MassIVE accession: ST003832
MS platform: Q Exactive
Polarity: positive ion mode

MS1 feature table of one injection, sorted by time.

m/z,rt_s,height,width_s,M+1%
232.092,417,1.2e5,21,-
423.031,417,1.2e5,39,-
288.202,417,1.1e5,29,-
393.161,417,8.3e4,11,-
282.982,417,5.7e4,41,-
121.063,417,5.5e4,14,-
224.039,417,5.1e4,18,-
502.160,417,5.0e4,8,-
404.118,419,3.0e5,14,-
116.066,419,2.8e5,7,-
117.068,419,2.3e5,6,-
289.122,419,1.8e5,30,-
196.022,419,8.2e4,20,-
177.088,419,7.8e4,11,-
157.134,419,6.2e4,32,-
184.144,419,5.3e4,14,-
294.132,420,2.2e5,27,-
161.165,420,1.8e5,26,-
455.057,420,1.5e5,38,-
413.141,420,8.3e4,13,-
168.077,420,7.4e4,18,-
132.095,420,6.8e4,12,-
411.112,420,6.5e4,45,-
361.123,420,6.5e4,33,-
245.124,420,6.4e4,39,-
222.055,422,1.2e5,25,-
164.007,422,1.0e5,29,-
601.334,422,8.2e4,16,-
116.065,423,4.3e5,19,-
526.157,423,3.8e5,19,-
389.166,423,2.3e5,24,-
461.358,423,1.2e5,108,30
287.134,423,1.1e5,19,-
116.060,423,8.8e4,6,-
198.087,423,6.4e4,19,-
395.180,423,4.4e4,6,-
327.158,425,4.6e5,24,17
116.037,425,3.6e5,12,-
295.116,425,8.6e4,25,-
333.172,425,8.4e4,18,-
174.998,425,8.0e4,18,-
179.035,425,8.0e4,24,-
473.264,425,7.8e4,129,-
116.083,425,6.3e4,7,-
331.002,425,6.1e4,130,-
721.505,425,6.1e4,59,-
494.177,425,5.9e4,22,-
641.219,425,5.5e4,12,-
424.103,425,5.5e4,10,-
186.124,425,5.0e4,50,-
220.094,426,4.2e5,10,-
508.146,426,2.8e5,19,-
527.200,426,2.4e5,24,-
335.157,426,2.3e5,12,-
173.201,426,2.2e5,75,-
231.134,426,1.4e5,18,-
509.189,426,1.3e5,16,-
159.186,426,8.1e4,46,-
130.123,426,7.6e4,16,-
255.008,426,7.1e4,15,-
253.129,426,6.1e4,9,-
532.171,426,6.0e4,15,-
152.047,426,5.3e4,54,-
257.185,426,5.3e4,6,-
236.998,426,4.9e4,16,-
121.081,428,5.8e5,22,-
205.118,428,3.2e5,13,-
219.019,428,1.8e5,19,-
158.092,428,1.8e5,12,-
331.063,428,1.6e5,10,-
517.037,428,1.5e5,13,-
209.003,428,1.1e5,16,-
483.052,428,8.1e4,10,-
500.066,428,7.9e4,19,-
260.196,428,7.7e4,18,-
177.160,428,7.2e4,25,-
242.076,428,6.7e4,7,-
250.051,428,6.6e4,41,-
309.040,428,6.4e4,29,-
196.004,428,5.2e4,16,-
263.146,428,4.7e4,16,-
501.063,429,3.8e5,12,21
270.148,429,3.4e5,28,-
495.173,429,2.5e5,21,-
206.077,429,2.3e5,30,-
228.086,429,1.7e5,15,-
199.001,429,1.5e5,27,-
140.002,429,1.1e5,19,-
525.160,429,1.0e5,19,-
609.193,429,9.3e4,12,-
239.087,429,8.9e4,7,-
121.087,429,8.0e4,15,-
101.107,429,7.2e4,13,-
979.138,429,5.7e4,7,-
217.107,429,5.6e4,59,-
146.081,429,5.4e4,12,-
332.156,429,5.2e4,22,-
366.050,429,5.1e4,9,-
283.132,431,5.5e5,22,14
594.144,431,5.0e5,12,26
424.144,431,3.6e5,13,-
181.028,431,2.9e5,27,-
201.039,431,2.3e5,13,-
243.110,431,1.4e5,10,-
555.194,431,1.4e5,10,-
124.024,431,1.2e5,25,-
310.113,431,7.2e4,9,-
200.997,431,7.1e4,27,-
493.134,431,7.1e4,16,-
507.150,431,6.4e4,16,-
174.124,431,6.2e4,12,-
160.133,431,5.9e4,34,-
371.191,431,4.4e4,6,-
116.103,432,4.3e5,18,-
494.131,432,4.2e5,15,27
461.070,432,3.9e5,13,-
376.134,432,3.7e5,16,19
573.205,432,2.6e5,10,27
478.083,432,2.3e5,12,-
553.155,432,2.2e5,7,-
669.215,432,1.5e5,10,-
495.055,432,1.4e5,10,-
593.146,432,1.2e5,12,-
358.124,432,1.1e5,19,-
238.128,432,1.1e5,7,-
374.168,432,9.5e4,6,-
319.124,432,9.5e4,12,-
213.087,432,9.0e4,12,-
437.121,432,8.7e4,10,-
527.160,432,8.4e4,16,-
477.044,432,7.9e4,9,-
221.017,432,7.9e4,22,-
542.154,432,7.3e4,6,-
326.107,432,7.0e4,15,-
312.120,432,6.9e4,6,-
122.120,432,6.5e4,18,-
382.148,432,6.3e4,9,-
511.157,434,5.8e5,10,18
168.069,434,5.6e5,101,-
271.092,434,4.8e5,9,-
190.084,434,4.4e5,9,-
191.102,434,4.2e5,9,-
130.050,434,4.2e5,9,-
465.152,434,3.7e5,7,-
571.181,434,3.5e5,9,-
304.150,434,3.2e5,9,-
437.107,434,3.1e5,9,-
245.076,434,2.9e5,12,-
378.083,434,2.7e5,12,-
418.075,434,2.7e5,19,-
493.148,434,2.3e5,9,34
539.154,434,2.2e5,7,-
553.170,434,2.1e5,6,-
536.142,434,2.0e5,13,-
693.238,434,2.0e5,9,-
305.146,434,2.0e5,9,-
558.146,434,1.9e5,9,-
373.171,434,1.8e5,6,-
201.087,434,1.7e5,13,-
172.060,434,1.6e5,9,-
691.219,434,1.6e5,9,-
560.165,434,1.6e5,10,-
455.131,434,1.6e5,7,-
510.161,434,1.6e5,9,-
686.227,434,1.5e5,9,-
576.157,434,1.5e5,10,-
258.108,434,1.5e5,7,-
570.182,434,1.4e5,6,-
406.078,434,1.4e5,12,-
332.078,434,1.4e5,7,-
524.142,434,1.2e5,6,-
259.105,434,1.1e5,7,-
360.072,434,1.1e5,12,-
420.093,434,1.0e5,12,-
460.087,434,1.0e5,12,-
578.176,434,9.8e4,7,-
492.150,434,8.9e4,6,-
521.142,434,8.9e4,7,-
289.145,434,8.6e4,21,-
243.061,434,8.4e4,31,-
500.143,434,8.3e4,10,-
477.101,434,8.2e4,6,-
282.060,434,7.8e4,9,-
491.152,434,7.7e4,6,-
460.073,434,7.7e4,18,-
116.203,434,7.0e4,18,-
495.114,434,6.8e4,6,-
163.111,434,6.3e4,13,-
143.118,434,5.2e4,7,-
214.082,434,5.2e4,15,-
675.226,434,4.9e4,6,-
395.097,435,4.8e5,13,-
139.050,435,3.7e5,9,-
190.107,435,3.5e5,15,-
413.120,435,2.8e5,12,-
473.142,435,2.5e5,7,-
116.105,435,2.4e5,33,-
71.068,435,1.9e5,18,-
515.152,435,1.8e5,10,-
422.109,435,1.8e5,9,-
353.118,435,1.7e5,9,-
478.099,435,1.7e5,10,-
497.142,435,1.7e5,10,-
440.139,435,1.6e5,13,-
426.104,435,1.6e5,9,-
310.175,435,1.5e5,10,-
207.062,435,1.5e5,9,-
350.088,435,1.4e5,10,-
127.050,435,1.4e5,9,-
441.116,435,1.4e5,13,-
189.039,435,1.4e5,13,-
485.188,435,1.1e5,7,-
122.080,435,1.1e5,19,-
655.199,435,1.1e5,6,-
421.144,435,8.8e4,13,-
395.110,435,8.3e4,12,-
315.118,435,8.0e4,12,-
472.145,435,8.0e4,7,-
214.071,435,7.5e4,25,-
379.097,435,7.0e4,16,-
412.124,435,7.0e4,7,-
310.076,435,6.5e4,15,-
555.088,435,6.5e4,10,-
122.049,435,6.3e4,19,-
370.114,435,6.2e4,10,-
452.138,435,6.2e4,16,-
279.093,435,6.2e4,39,-
158.045,435,6.0e4,10,-
348.102,435,4.4e4,7,-
468.137,437,4.9e5,7,20
466.118,437,3.5e5,10,25
157.097,437,3.1e5,21,-
392.118,437,2.4e5,15,-
414.104,437,2.4e5,21,-
540.137,437,1.9e5,12,-
315.034,437,1.9e5,9,-
194.048,437,1.6e5,13,-
306.081,437,1.6e5,10,-
205.064,437,1.5e5,16,-
171.028,437,1.3e5,10,-
134.061,437,1.2e5,7,-
377.088,437,9.7e4,66,-
244.093,437,9.4e4,13,-
116.080,437,9.0e4,24,-
168.065,437,8.3e4,12,-
361.087,437,7.4e4,10,-
413.108,437,7.2e4,16,-
417.079,437,6.6e4,21,-
128.071,437,6.3e4,49,-
272.076,437,6.1e4,46,-
215.102,437,5.3e4,49,-
307.076,437,4.7e4,13,-
217.118,438,2.9e5,19,-
270.073,438,2.4e5,9,-
290.111,438,2.0e5,10,-
155.010,438,2.0e5,10,-
423.092,438,1.7e5,45,-
354.202,438,8.0e4,27,-
522.126,438,7.2e4,19,-
151.097,438,7.0e4,112,-
562.118,438,6.9e4,7,-
194.102,438,6.9e4,6,-
441.103,440,5.2e5,24,-
176.092,440,2.9e5,13,-
189.123,440,2.8e5,12,-
369.042,440,1.8e5,13,-
347.097,440,1.2e5,19,-
309.226,440,7.2e4,123,-
152.047,440,6.1e4,52,-
291.082,440,4.6e4,10,-
469.036,441,1.0e5,18,-
176.055,441,9.6e4,21,-
463.086,441,7.8e4,43,-
429.044,441,7.2e4,18,-
112.087,441,5.6e4,13,-
118.050,441,5.1e4,10,-
538.162,443,2.7e5,12,-
528.134,443,2.5e5,12,-
215.175,443,1.2e5,12,-
446.058,443,1.2e5,36,-
620.161,443,1.0e5,10,-
544.131,443,1.0e5,25,-
577.166,443,9.9e4,13,-
587.195,443,9.2e4,6,-
630.189,443,9.0e4,10,-
289.114,443,8.8e4,15,-
638.173,443,8.8e4,10,-
648.199,443,8.4e4,13,-
463.028,443,7.6e4,28,-
273.038,443,6.3e4,15,-
526.121,443,5.8e4,10,-
447.054,444,4.6e5,36,18
256.092,444,2.1e5,24,-
616.173,444,1.7e5,13,-
606.147,444,1.6e5,13,-
356.120,444,9.6e4,12,-
184.060,444,8.2e4,27,-
366.149,444,8.1e4,6,-
192.116,444,8.1e4,13,-
288.202,444,6.6e4,16,-
72.044,444,6.3e4,37,-
230.066,444,6.3e4,34,-
385.156,444,5.6e4,18,-
147.044,445,4.2e5,13,-
132.066,445,3.8e5,28,-
150.076,445,3.8e5,22,-
119.049,445,3.8e5,13,-
156.074,445,3.5e5,12,-
122.081,445,2.9e5,12,-
144.096,445,1.9e5,13,-
233.135,445,1.2e5,13,-
142.096,445,1.0e5,12,-
253.045,445,8.2e4,13,-
118.065,445,8.1e4,15,-
183.078,445,7.1e4,16,-
91.054,445,6.3e4,13,-
560.141,445,5.3e4,7,-
260.196,445,5.3e4,7,-
137.060,445,4.9e4,7,-
188.101,447,5.5e5,15,-
173.081,447,2.7e5,13,-
194.113,447,1.2e5,13,-
129.092,447,7.9e4,12,-
223.108,447,7.8e4,12,-
184.108,447,6.8e4,37,-
598.163,447,6.0e4,7,-
127.076,448,5.5e5,13,-
384.152,448,4.8e5,21,-
229.154,448,1.7e5,18,-
153.066,448,1.3e5,15,-
453.173,448,1.3e5,12,-
367.049,448,1.1e5,22,-
182.073,448,1.0e5,13,-
232.129,448,9.6e4,24,-
289.072,448,9.4e4,19,-
343.233,448,9.1e4,18,-
746.604,448,4.9e4,33,-
450.169,448,4.7e4,6,-
449.337,448,4.7e4,15,-
366.096,450,2.1e5,16,-
786.163,450,1.9e5,15,42
138.076,450,1.9e5,42,-
137.071,450,1.4e5,21,-
199.071,450,8.1e4,15,-
260.076,450,7.4e4,28,-
412.144,450,6.8e4,16,-
344.097,450,5.4e4,16,-
114.055,450,5.3e4,31,-
359.108,450,5.1e4,27,-
171.077,451,4.4e5,13,-
115.039,451,3.1e5,19,-
308.133,451,2.3e5,19,-
451.136,451,1.4e5,16,-
301.031,451,9.8e4,13,-
481.147,451,5.5e4,25,-
398.142,451,5.3e4,18,-
239.064,451,5.0e4,9,-
227.055,453,1.0e5,21,-
496.146,453,5.8e4,16,-
148.097,454,1.4e5,16,-
319.063,454,1.1e5,48,-
280.135,454,8.2e4,18,-
492.096,454,7.7e4,13,-
138.091,454,7.4e4,43,-
231.061,454,6.3e4,34,-
247.999,454,4.9e4,21,-
344.058,454,4.6e4,25,-
322.076,456,1.1e5,19,-
150.128,456,9.3e4,60,-
232.092,456,8.9e4,22,-
386.168,456,7.8e4,16,-
162.089,456,7.3e4,13,-
500.081,456,6.1e4,10,-
188.092,456,5.8e4,19,-
270.108,456,5.6e4,15,-
514.078,456,4.7e4,15,-
205.191,457,2.0e5,63,-
269.076,457,1.0e5,16,-
197.044,457,9.8e4,25,-
329.121,457,7.4e4,16,-
537.166,457,4.6e4,30,-
323.108,459,3.8e5,30,19
178.159,459,7.5e4,67,-
250.987,459,7.5e4,57,-
125.090,459,5.7e4,30,-
309.092,459,5.7e4,24,-
160.133,459,5.5e4,19,-
328.123,459,5.3e4,9,-
147.088,459,5.3e4,9,-
170.081,459,4.7e4,15,-
204.098,460,1.8e5,18,-
351.103,460,1.6e5,15,-
537.079,460,1.2e5,24,-
119.034,460,9.5e4,22,-
208.093,460,7.0e4,13,-
380.154,460,6.9e4,19,-
190.050,460,6.4e4,67,-
101.023,460,4.9e4,15,-
253.103,462,2.4e5,25,-
325.123,462,2.3e5,22,-
